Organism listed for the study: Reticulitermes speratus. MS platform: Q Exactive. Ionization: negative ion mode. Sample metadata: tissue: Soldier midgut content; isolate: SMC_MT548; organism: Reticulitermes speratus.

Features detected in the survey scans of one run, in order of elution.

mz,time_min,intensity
493.8201,12.02,1.2e4
342.8541,12.02,1.2e4
260.9827,12.05,1.5e4
402.9381,12.05,1.4e4
451.2906,12.08,2.4e4
364.8867,12.08,1.8e4
434.8716,12.08,1.3e4
230.9856,12.08,1.3e4
346.9240,12.11,1.7e4
703.2608,12.11,1.6e4
273.8812,12.11,1.4e4
294.9538,12.11,1.3e4
306.9092,12.11,1.3e4
457.8338,12.11,1.2e4
469.8299,12.14,2.3e4
404.8465,12.14,2.2e4
408.8597,12.14,2.1e4
521.7737,12.14,2.0e4
318.9065,12.14,2.0e4
469.1560,12.14,1.8e4
394.8395,12.14,1.7e4
494.8203,12.14,1.7e4
344.8768,12.14,1.6e4
508.8737,12.14,1.3e4
297.8267,12.14,1.2e4
423.1607,12.17,2.1e4
313.9680,12.17,1.8e4
330.9081,12.17,1.7e4
518.8306,12.17,1.3e4
277.8764,12.20,1.4e4
257.9930,12.20,1.3e4
268.9720,12.23,1.7e4
468.8181,12.23,1.5e4
327.8870,12.23,1.4e4
450.8434,12.26,1.8e4
298.9138,12.26,1.7e4
521.8105,12.26,1.5e4
410.8120,12.26,1.5e4
592.8359,12.26,1.2e4
308.9268,12.28,1.5e4
475.8085,12.31,1.7e4
478.8503,12.31,1.5e4
249.9838,12.31,1.4e4
533.8055,12.34,1.8e4
305.8603,12.34,1.8e4
276.9950,12.34,1.5e4
434.8708,12.34,1.4e4
476.8472,12.34,1.4e4
327.9550,12.34,1.3e4
303.1997,12.37,2.4e4
472.9043,12.37,1.9e4
313.2382,12.37,1.8e4
492.8043,12.37,1.6e4
226.9608,12.37,1.5e4
444.9102,12.37,1.5e4
425.8625,12.39,1.5e4
434.1640,12.39,1.4e4
465.8191,12.39,1.3e4
498.7832,12.42,2.0e4
393.8409,12.42,1.3e4
241.9459,12.42,1.3e4
326.1872,12.45,1.4e4
369.9212,12.45,1.3e4
340.9161,12.45,1.3e4
471.2659,12.48,2.9e4
348.8915,12.48,1.4e4
469.8642,12.51,2.3e4
414.9113,12.51,1.6e4
420.8913,12.51,1.4e4
305.8846,12.51,1.3e4
421.8410,12.53,1.9e4
376.8905,12.53,1.8e4
440.8402,12.53,1.3e4
298.9639,12.56,1.3e4
597.3038,12.58,2.1e4
489.8268,12.58,2.0e4
330.9081,12.58,1.9e4
419.9843,12.58,1.6e4
348.9836,12.58,1.5e4
296.8995,12.58,1.5e4
277.1442,12.58,1.5e4
281.9497,12.61,2.3e4
511.2662,12.61,1.9e4
575.7862,12.61,1.3e4
412.8649,12.64,1.7e4
392.8688,12.64,1.5e4
508.8731,12.64,1.4e4
393.8305,12.64,1.4e4
276.9949,12.64,1.3e4
261.8508,12.64,1.3e4
551.3060,12.67,3.1e4
306.9091,12.67,1.5e4
315.0500,12.67,1.4e4
294.9539,12.67,1.3e4
521.8098,12.70,1.8e4
291.8746,12.70,1.7e4
236.9997,12.70,1.6e4
660.7095,12.72,1.8e4
550.7981,12.72,1.6e4
530.8660,12.72,1.5e4
351.9047,12.72,1.3e4
374.8951,12.75,1.2e4
307.9368,12.78,2.1e4
358.8189,12.78,1.4e4
357.0606,12.78,1.3e4
363.9036,12.78,1.3e4
480.9892,12.81,1.6e4
381.2310,12.84,2.6e4
253.9184,12.84,1.8e4
391.8725,12.84,1.4e4
370.9311,12.84,1.4e4
325.8617,12.84,1.3e4
325.8532,12.84,1.2e4
396.9088,12.87,1.6e4
369.9216,12.87,1.3e4
417.8549,12.87,1.3e4
364.8765,12.87,1.2e4
539.8229,12.89,2.0e4
250.9075,12.89,1.9e4
379.8772,12.89,1.4e4
334.8629,12.89,1.4e4
354.9569,12.89,1.4e4
440.7902,12.89,1.3e4
453.8570,12.92,1.8e4
547.1533,12.92,1.6e4
389.9077,12.92,1.4e4
344.9782,12.92,1.2e4
382.8850,12.95,1.8e4
488.8780,12.95,1.7e4
534.8044,12.95,1.6e4
469.8298,12.95,1.5e4
384.8838,12.98,2.2e4
383.8801,12.98,1.6e4
511.7913,13.01,1.9e4
300.9618,13.04,1.7e4
410.8119,13.04,1.4e4
320.9072,13.06,1.6e4
237.8972,13.06,1.5e4
344.8638,13.06,1.5e4
348.9836,13.06,1.4e4
246.9259,13.06,1.2e4
340.9161,13.06,1.2e4
313.2382,13.10,1.3e4
410.9344,13.10,1.3e4
283.9290,13.10,1.3e4
410.8835,13.13,1.5e4
452.2777,13.15,3.1e4
338.8871,13.15,1.7e4
498.7842,13.15,1.6e4
360.8806,13.15,1.4e4
308.9062,13.15,1.4e4
290.9334,13.20,1.4e4
523.7738,13.20,1.3e4
520.7764,13.20,1.3e4
404.8468,13.23,2.7e4
700.9077,13.23,1.8e4
533.8062,13.23,1.8e4
488.8076,13.23,1.6e4
409.8040,13.23,1.4e4
648.9127,13.23,1.2e4
459.8379,13.26,2.2e4
459.3323,13.26,1.9e4
394.8397,13.26,1.5e4
414.9113,13.26,1.4e4
308.9267,13.26,1.4e4
298.2464,13.29,1.7e4
416.8789,13.29,1.4e4
312.9123,13.34,2.6e4
508.8739,13.34,1.9e4
249.9835,13.34,1.4e4
366.8859,13.34,1.2e4
425.8628,13.37,1.8e4
337.9519,13.37,1.5e4
444.8873,13.37,1.4e4
539.8222,13.37,1.3e4
469.7799,13.40,2.0e4
232.8970,13.40,1.7e4
273.8812,13.40,1.6e4
252.9962,13.43,2.4e4
295.9153,13.43,1.3e4
434.8936,13.43,1.3e4
370.9313,13.43,1.2e4
489.8275,13.46,1.9e4
480.9892,13.46,1.8e4
317.8797,13.46,1.5e4
315.0498,13.46,1.3e4
290.0097,13.46,1.2e4
336.8792,13.46,1.2e4
333.8945,13.49,1.6e4
296.9472,13.49,1.6e4
389.9079,13.49,1.6e4
261.8508,13.49,1.4e4
439.8139,13.49,1.4e4
382.8849,13.52,1.6e4
360.8809,13.52,1.4e4
348.8429,13.52,1.3e4
557.8143,13.55,1.7e4
356.9222,13.55,1.5e4
353.8548,13.55,1.3e4
396.9091,13.58,1.6e4
452.8465,13.58,1.4e4
230.9857,13.58,1.4e4
492.8551,13.58,1.4e4
385.8337,13.58,1.3e4
392.8690,13.58,1.3e4
344.8645,13.60,1.4e4
540.3296,13.63,3.0e4
550.7973,13.63,1.9e4
459.8372,13.63,1.8e4
393.8301,13.63,1.3e4
435.8939,13.63,1.2e4
518.8314,13.65,1.5e4
437.8469,13.68,2.1e4
307.8899,13.68,1.8e4
260.9318,13.68,1.8e4
492.8042,13.68,1.7e4
410.8837,13.68,1.3e4
393.8927,13.71,2.1e4
379.8659,13.71,1.6e4
305.9171,13.71,1.4e4
268.9723,13.73,1.6e4
490.8069,13.73,1.3e4
660.7092,13.76,2.5e4
340.9064,13.76,1.6e4
414.9115,13.76,1.4e4
414.8763,13.76,1.4e4
342.8245,13.76,1.3e4
446.9049,13.80,1.6e4
508.8737,13.80,1.3e4
540.8214,13.83,1.8e4
376.8907,13.83,1.8e4
530.8657,13.83,1.4e4
345.8924,13.83,1.2e4
458.8606,13.86,2.4e4
328.8846,13.86,1.9e4
523.8487,13.86,1.6e4
318.9066,13.86,1.3e4
700.9079,13.88,1.3e4
306.9449,13.91,1.5e4
495.8422,13.93,1.5e4
392.8692,13.93,1.4e4
412.8519,13.93,1.4e4
453.8208,13.96,2.0e4
371.8491,13.96,1.8e4
434.8927,13.96,1.7e4
474.8341,13.96,1.6e4
511.7911,13.99,2.2e4
445.8309,13.99,1.7e4
412.8650,13.99,1.7e4
340.9164,13.99,1.6e4
453.8574,14.01,1.8e4
532.9239,14.01,1.5e4
405.8638,14.01,1.4e4
421.8829,14.01,1.4e4
317.8799,14.01,1.4e4
254.9392,14.04,1.9e4
364.8867,14.04,1.7e4
346.9238,14.07,2.0e4
276.9949,14.07,1.6e4
325.8618,14.07,1.3e4
374.8949,14.07,1.3e4
314.9014,14.07,1.3e4
421.8413,14.09,1.6e4
241.9459,14.09,1.2e4
562.2542,14.13,1.8e4
348.9837,14.13,1.5e4
594.2621,14.16,1.6e4
311.8512,14.16,1.5e4
501.8577,14.19,2.4e4
410.8119,14.19,1.8e4
353.8552,14.19,1.7e4
459.3320,14.19,1.7e4
408.8934,14.19,1.5e4
343.1239,14.25,1.9e4
310.8572,14.25,1.8e4
476.8487,14.25,1.2e4
458.8606,14.27,1.9e4
430.8850,14.30,1.7e4
396.9088,14.30,1.5e4
420.8914,14.30,1.4e4
469.8297,14.30,1.2e4
370.9308,14.33,1.5e4
521.7734,14.33,1.4e4
410.8837,14.33,1.3e4
521.8106,14.35,2.4e4
385.8337,14.35,1.5e4
416.8316,14.35,1.2e4
453.8572,14.38,2.1e4
379.8660,14.38,1.7e4
290.0096,14.38,1.7e4
435.8930,14.38,1.3e4
450.8445,14.41,2.2e4
378.8667,14.41,1.5e4
556.8139,14.41,1.3e4
540.8215,14.43,1.6e4
402.9382,14.43,1.5e4
325.8531,14.43,1.5e4
469.7799,14.43,1.5e4
391.8514,14.43,1.5e4
394.8392,14.43,1.4e4
325.8620,14.43,1.3e4
343.8930,14.43,1.3e4
304.9385,14.46,1.8e4
273.8811,14.46,1.7e4
274.9600,14.46,1.4e4
434.8927,14.46,1.4e4
225.9594,14.49,2.2e4
408.8605,14.49,1.6e4
277.1441,14.49,1.5e4
459.3322,14.52,2.1e4
327.9549,14.52,1.5e4
261.8506,14.52,1.4e4
268.9718,14.54,1.5e4
295.0432,14.57,1.6e4
305.9172,14.57,1.5e4
302.9426,14.57,1.5e4
412.8517,14.57,1.4e4
230.9856,14.57,1.4e4
421.8412,14.60,1.9e4
444.8870,14.60,1.6e4
385.8336,14.60,1.5e4
520.7758,14.60,1.3e4
338.9160,14.63,1.9e4
547.1532,14.63,1.2e4
508.8734,14.66,1.7e4
344.8766,14.69,1.5e4
357.0609,14.69,1.4e4
295.9154,14.69,1.4e4
334.8662,14.69,1.3e4
389.8917,14.69,1.2e4
310.8798,14.71,2.2e4
289.9365,14.71,1.8e4
392.8689,14.71,1.7e4
354.9568,14.71,1.5e4
278.9870,14.71,1.4e4
259.0222,14.71,1.3e4
507.7978,14.74,2.4e4
469.8648,14.74,2.2e4
356.9224,14.74,1.7e4
539.8220,14.74,1.6e4
241.8821,14.74,1.4e4
309.8791,14.77,3.0e4
412.8645,14.80,1.9e4
452.8454,14.80,1.7e4
311.8511,14.80,1.6e4
492.8045,14.80,1.5e4
271.2277,14.80,1.5e4
296.9473,14.80,1.4e4
343.0448,14.80,1.3e4
257.9128,14.83,1.3e4
374.8950,14.83,1.2e4
434.1641,14.83,1.2e4
500.7830,14.85,1.8e4
394.8398,14.85,1.6e4
279.8565,14.85,1.3e4
231.8707,14.85,1.3e4
468.8166,14.85,1.3e4
414.9116,14.88,1.5e4
306.9089,14.88,1.4e4
366.8861,14.88,1.3e4
236.9284,14.92,2.3e4
427.8571,14.92,2.1e4
434.8716,14.92,1.8e4
546.8390,14.92,1.6e4
232.8969,14.92,1.3e4
337.8620,14.96,2.0e4
442.8826,14.96,1.5e4
396.9087,14.98,1.8e4
404.8471,14.98,1.3e4
594.2617,15.01,1.9e4
324.9073,15.01,1.7e4
342.8241,15.01,1.4e4
338.9165,15.01,1.4e4
236.9998,15.01,1.3e4
485.8388,15.01,1.3e4
232.9141,15.01,1.2e4
562.2543,15.03,2.0e4
338.8870,15.03,1.8e4
384.8837,15.06,1.9e4
490.8075,15.06,1.6e4
475.8086,15.06,1.4e4
410.8837,15.06,1.3e4
489.2773,15.09,2.9e4
325.9057,15.09,2.7e4
521.8443,15.09,2.1e4
660.7122,15.09,1.6e4
234.9121,15.09,1.4e4
221.8418,15.11,1.9e4
718.4298,15.11,1.4e4
657.2570,15.13,1.8e4
379.8659,15.13,1.7e4
317.8797,15.13,1.5e4
313.2383,15.13,1.5e4
438.9176,15.13,1.4e4
491.8234,15.13,1.3e4
300.9195,15.13,1.2e4
366.9105,15.17,3.1e4
397.8530,15.17,1.5e4
440.7906,15.17,1.3e4
298.9636,15.17,1.3e4
